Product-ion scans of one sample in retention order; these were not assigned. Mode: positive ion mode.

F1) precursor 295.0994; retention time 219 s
231.082 100
249.093 90
221.098 41
225.093 17
232.088 16
203.086 13
250.099 13
235.077 13
207.081 12
263.071 9
107.050 9
206.074 9
193.104 8
219.084 8
222.103 8
131.051 7
202.078 7
204.092 5
220.089 5
247.079 5
248.084 5
293.197 5
178.079 4
233.063 4

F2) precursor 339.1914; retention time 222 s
164.072 100
136.077 37
182.084 14
165.075 9

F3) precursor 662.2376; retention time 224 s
295.099 100
267.104 22
296.103 19
313.110 11

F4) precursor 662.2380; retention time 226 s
295.100 100
267.105 23
296.103 19
313.111 11
268.109 4

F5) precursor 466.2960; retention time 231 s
466.297 100
156.079 85
110.072 57
420.288 16
464.278 13
448.286 8
133.068 8
111.077 7
449.090 7
157.082 6
345.190 5
402.283 5
451.105 5
421.301 4
267.125 4
83.060 4
403.281 4
111.056 4
130.087 4
179.070 4
105.074 4
463.281 4
315.093 4
125.098 4
309.124 4
131.089 4
288.148 4
107.087 3

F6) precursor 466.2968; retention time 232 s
449.090 100
466.296 83
361.075 77
156.079 72
323.059 62
110.072 47
311.058 31
450.095 28
420.292 16
389.070 15
464.282 11
324.067 11
407.078 11
362.082 10
421.091 8
312.061 7
463.274 7
422.303 7
402.280 6
297.043 5
418.272 5
421.287 5
448.291 5
133.066 5
379.090 5
297.080 5
333.077 5
153.021 4

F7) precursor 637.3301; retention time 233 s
344.177 100
637.330 39
343.169 32
345.180 20
469.263 19
512.245 15
470.266 6
513.248 4

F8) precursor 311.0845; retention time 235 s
156.078 100
108.045 43
156.013 36
92.051 19
311.085 14
154.063 12
245.106 10
173.060 9
218.025 8
157.081 8
155.070 7
141.055 5
230.083 5
127.051 5

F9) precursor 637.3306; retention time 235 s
344.177 100
343.170 39
637.332 34
345.181 20
469.262 16
512.244 13
305.155 5
287.141 4
513.247 4

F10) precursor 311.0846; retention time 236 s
156.078 100
108.046 45
156.013 34
92.051 17
311.084 13
154.063 10
245.106 9
173.060 9
218.026 8
155.070 7
157.082 6
230.082 5
127.052 4
141.055 4

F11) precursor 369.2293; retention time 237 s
367.214 100
369.229 71
255.173 5
194.084 4

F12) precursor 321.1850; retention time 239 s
150.093 100
136.077 86
108.082 85
168.104 68
178.089 33
126.092 30
196.100 21
83.087 17
137.080 8
233.168 8
151.097 7
109.087 7
169.107 6
261.164 6
275.179 6
134.098 5
122.098 4

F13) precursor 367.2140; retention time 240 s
367.214 100
365.201 9
277.092 2
365.163 2
279.153 2
97.068 2
217.130 2
249.160 2
185.100 2
137.059 2
274.187 2
349.204 2
145.103 2
251.071 1
153.020 1
163.083 1
149.099 1
236.089 1
123.082 1
95.049 1
157.106 1
323.131 1
150.097 1
187.115 1
331.207 1
168.106 1
172.080 1
191.113 1

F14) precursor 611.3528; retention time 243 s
468.255 100
593.341 66
344.179 35
469.258 31
594.343 24
343.171 18
301.158 12
367.213 8
611.358 7
329.157 7
345.182 6
194.083 6
595.356 6
383.183 5
368.216 4
331.172 4

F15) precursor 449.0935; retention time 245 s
403.088 100
404.090 28
385.076 19
110.072 10
156.079 9
386.080 6
405.099 4

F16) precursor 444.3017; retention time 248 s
160.098 100
258.174 57
142.089 36
426.294 19
136.064 16
444.304 16
177.058 12
101.061 11
259.179 9
161.100 8
302.200 7
291.197 7
230.180 6
118.087 6
211.132 6
272.188 5
112.075 5
95.088 5
427.297 5
140.071 5
109.065 4
119.086 4
159.083 4
188.128 4
107.089 4

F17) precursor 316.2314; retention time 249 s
316.232 100
216.177 65
217.181 8
134.099 8
146.098 8
160.114 5
286.186 5
101.061 5
95.089 4
131.073 4
148.112 3
298.152 3
271.113 3
147.079 3
137.060 3
255.063 3
209.098 3
79.055 3
161.063 3
111.083 3
135.107 3

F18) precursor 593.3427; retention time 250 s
593.341 100
468.255 99
345.186 81
470.271 47
344.178 44
469.259 36
343.170 25
346.190 17
471.273 12
166.089 7
591.321 5
180.107 4

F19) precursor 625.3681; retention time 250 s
622.038 100
468.257 36
593.341 24
623.040 22
344.179 16
469.259 14
540.012 12
594.345 10
343.170 6

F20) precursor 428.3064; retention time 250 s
118.087 100
428.305 18
426.243 13
172.135 12
146.083 12
147.120 11
258.175 11
101.060 8
426.288 8
177.058 8
301.118 7
259.178 7
175.113 7
308.167 7
147.048 7
170.123 7
295.152 6
383.176 6
125.098 6
171.118 6
119.090 6
293.218 5
173.137 5
193.125 5
410.283 5
147.083 5
195.123 5
401.187 5

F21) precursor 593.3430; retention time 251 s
344.178 100
593.342 47
343.171 43
345.185 32
468.258 30
470.271 24
469.263 17
471.276 6
346.189 4

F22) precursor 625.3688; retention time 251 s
622.039 100
468.257 60
593.344 45
623.043 24
344.179 23
594.346 19
469.262 19
540.015 14
343.173 8
301.160 7
558.025 5
345.182 5
477.999 5

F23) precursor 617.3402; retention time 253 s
617.339 100
540.016 62
492.254 56
202.087 38
477.997 27
159.094 27
315.171 25
558.027 21
190.087 21
367.173 21
493.263 20
393.981 20
455.997 18
327.172 16
148.076 14
476.003 13
415.982 13
351.141 13
331.959 10
413.986 9
368.174 9
120.082 8
281.170 8
351.215 8
316.179 8
352.139 7
351.970 7
328.174 7

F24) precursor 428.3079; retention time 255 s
118.088 100
144.104 16
428.310 10
410.300 9
101.060 7
408.284 7
272.187 7
303.143 6
177.056 6
107.088 5
147.118 5
126.092 5
305.153 5
102.060 5
186.151 4
119.091 4

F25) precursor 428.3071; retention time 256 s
118.088 100
144.103 24
119.090 10
428.311 10
272.191 8
120.068 6
410.295 6
126.092 5
146.084 5
147.120 5
303.135 5
100.076 5
198.151 5
101.059 5
133.102 4
186.153 4
121.103 4

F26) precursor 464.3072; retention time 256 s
464.309 100
273.044 23
315.175 18
126.093 13
152.060 11
302.048 8
462.295 8
136.065 7
303.141 7
448.233 6
257.135 6
150.095 5
461.281 5
123.046 5
286.135 4
243.119 4
259.148 4
287.060 4
157.063 4
178.090 4
303.174 4
133.102 3
89.060 3
448.200 3
130.087 3
346.256 3
407.081 3
316.180 3

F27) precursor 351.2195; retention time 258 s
351.219 100
349.202 40
150.094 18
291.172 9
124.077 8
164.070 8
159.120 7
166.091 7
95.088 7
190.133 7
333.211 7
126.090 6
175.110 6
191.115 6
119.087 6
121.102 6
293.140 6
121.067 6
143.089 6
233.164 6
133.104 5
237.154 5
292.188 5
302.186 5

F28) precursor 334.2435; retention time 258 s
334.243 100
272.203 16
190.126 7
162.091 4
176.111 4
273.209 4
290.218 3
204.142 2
191.125 2
146.099 2
244.210 1
160.114 1
202.106 1
131.075 1
163.099 1
274.219 1
118.065 1
145.070 1
316.236 1
133.100 1
177.115 1
206.155 1
144.075 1
245.213 1
150.095 1
134.100 1
106.067 1
119.090 1

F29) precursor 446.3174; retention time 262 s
160.098 100
142.088 31
446.318 14
332.212 13
136.064 13
133.068 9
161.101 8
155.107 7
101.061 6
277.108 6
242.179 5
402.279 5
163.113 5
109.103 5
260.193 5
143.100 4
175.085 4

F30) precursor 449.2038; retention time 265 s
133.067 100
145.067 24
239.110 17
107.050 13
171.083 11
134.070 11
275.110 10
265.126 9
319.138 8
105.071 7
415.163 5
337.148 5
413.178 4

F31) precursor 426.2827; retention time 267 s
301.196 100
426.283 51
302.200 19
272.157 12
300.191 11
118.089 10
122.098 9
126.093 8
144.104 6
83.086 5

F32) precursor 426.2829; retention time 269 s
301.196 100
426.280 47
302.199 23
118.087 20
126.093 19
300.189 15
144.105 8
272.154 7
150.094 7
228.162 6
424.311 5
95.087 5
303.175 5
168.102 5
122.100 5
180.103 4
410.293 4
424.265 4

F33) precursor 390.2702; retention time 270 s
390.271 100
272.205 32
290.218 21
273.209 9
291.218 5
101.061 3
244.210 2
274.219 2
146.100 1
292.225 1

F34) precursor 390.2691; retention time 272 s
390.270 100
272.206 31
290.217 16
273.210 8
292.240 4
244.210 4
291.219 3
388.252 3
107.087 3
161.099 3
101.060 2
121.102 2
145.103 2
160.116 2
274.221 2
83.047 2
123.083 2
203.071 2
109.067 2
146.108 2
119.087 2
293.234 2
129.072 2
388.195 2
246.151 2
121.068 2
143.088 2
173.130 2

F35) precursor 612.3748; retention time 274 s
487.289 100
612.375 99
488.288 36
351.215 7
484.286 6
383.221 5
609.380 5
180.105 5

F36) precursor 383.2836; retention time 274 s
383.282 100
381.265 27
365.272 18
182.052 15
283.192 7
91.055 7
182.111 7
381.195 6
119.088 6
251.116 6
131.086 6
111.046 6
219.066 5
319.195 5
125.100 5
237.113 5
367.205 5
137.059 5
177.092 5
214.109 5
290.184 5
147.119 5

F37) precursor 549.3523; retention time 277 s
300.188 100
299.180 47
549.351 37
301.192 23
425.274 21
424.267 16
426.277 9

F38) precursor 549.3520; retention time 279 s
300.188 100
299.181 49
549.352 33
301.191 22
425.273 21
424.267 11
426.278 5

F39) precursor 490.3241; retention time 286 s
490.325 100
386.275 13
404.286 10
405.291 3
135.118 3
368.263 3
387.280 3
488.320 3
487.264 2
144.081 2
187.987 2
161.098 2
121.068 2
473.344 2
159.123 2
179.108 2
260.177 2
164.112 1
388.292 1
143.110 1
269.097 1
218.120 1
201.130 1
367.178 1
398.188 1
365.122 1
347.159 1
131.088 1

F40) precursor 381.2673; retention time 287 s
381.267 100
363.254 9
379.250 6
365.264 3
159.120 2
379.180 2
207.103 2
193.086 2
223.094 1
237.111 1
336.259 1
157.107 1
93.073 1
209.082 1
123.049 1
91.056 1
269.103 1
109.101 1
231.182 1
249.111 1
171.120 1
135.120 1
135.083 1

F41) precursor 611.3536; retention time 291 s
168.105 100
293.191 72
275.179 40
150.095 24
294.192 16
169.107 15
609.343 8
233.166 7
351.214 6
397.238 6
383.293 6
611.346 5
399.247 5
323.189 5
295.159 5
151.095 4

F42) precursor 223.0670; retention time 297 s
207.035 100
191.005 98
209.017 91
167.996 21
91.055 16
166.986 16
210.012 16
123.080 13
84.961 13

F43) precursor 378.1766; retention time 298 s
130.067 100
131.071 11
170.063 7
171.083 7

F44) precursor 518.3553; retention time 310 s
518.356 100
500.348 37
501.348 11
482.339 5
516.342 4
386.288 4
147.121 3
516.318 3
227.150 3
515.310 2
394.151 2
123.046 2
163.150 2
515.271 2
189.131 2
275.195 2
179.110 2
139.079 2
145.063 2
191.106 2
380.276 2
187.150 2
275.127 2

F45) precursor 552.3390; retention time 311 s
552.340 100
534.330 46
535.336 22
255.192 4
536.339 4
549.343 4
404.288 4
516.323 3
550.341 3
386.289 3
405.296 3
147.047 2
189.091 2
251.092 2
137.098 2
153.096 2
207.182 2
149.059 2
179.065 2
187.119 2
289.148 2
423.237 2
537.352 2

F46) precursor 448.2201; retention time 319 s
146.062 100
133.066 16
147.067 15
175.115 5

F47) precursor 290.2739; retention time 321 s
242.251 100
290.274 24
243.256 17
88.076 16
118.089 10
119.090 7
137.063 7
93.071 6
107.093 5
203.118 5
123.119 5
99.046 5
228.235 5
95.090 4
144.086 4

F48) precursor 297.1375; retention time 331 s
133.067 100
105.069 22
107.087 20
95.086 8
123.122 7
151.080 7
145.055 6
134.069 6
91.057 5
123.081 4
144.095 4

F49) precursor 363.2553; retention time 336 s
363.256 100
165.052 6
237.112 3
345.253 3

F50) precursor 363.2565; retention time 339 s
363.256 100
250.224 2
209.084 2
345.256 2
149.098 2
93.070 2
124.121 2
136.936 2

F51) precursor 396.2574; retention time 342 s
224.241 100
242.253 26
225.244 14
155.012 12
84.082 9
98.987 6
107.088 6
97.105 6
98.099 4
136.048 4
322.223 4

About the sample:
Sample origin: Ceratotherium simum simum
Mass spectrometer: maXis
Preparation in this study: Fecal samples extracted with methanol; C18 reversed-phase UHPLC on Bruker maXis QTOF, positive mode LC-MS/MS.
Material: feces
Method: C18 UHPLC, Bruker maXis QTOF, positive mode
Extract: methanol
Project: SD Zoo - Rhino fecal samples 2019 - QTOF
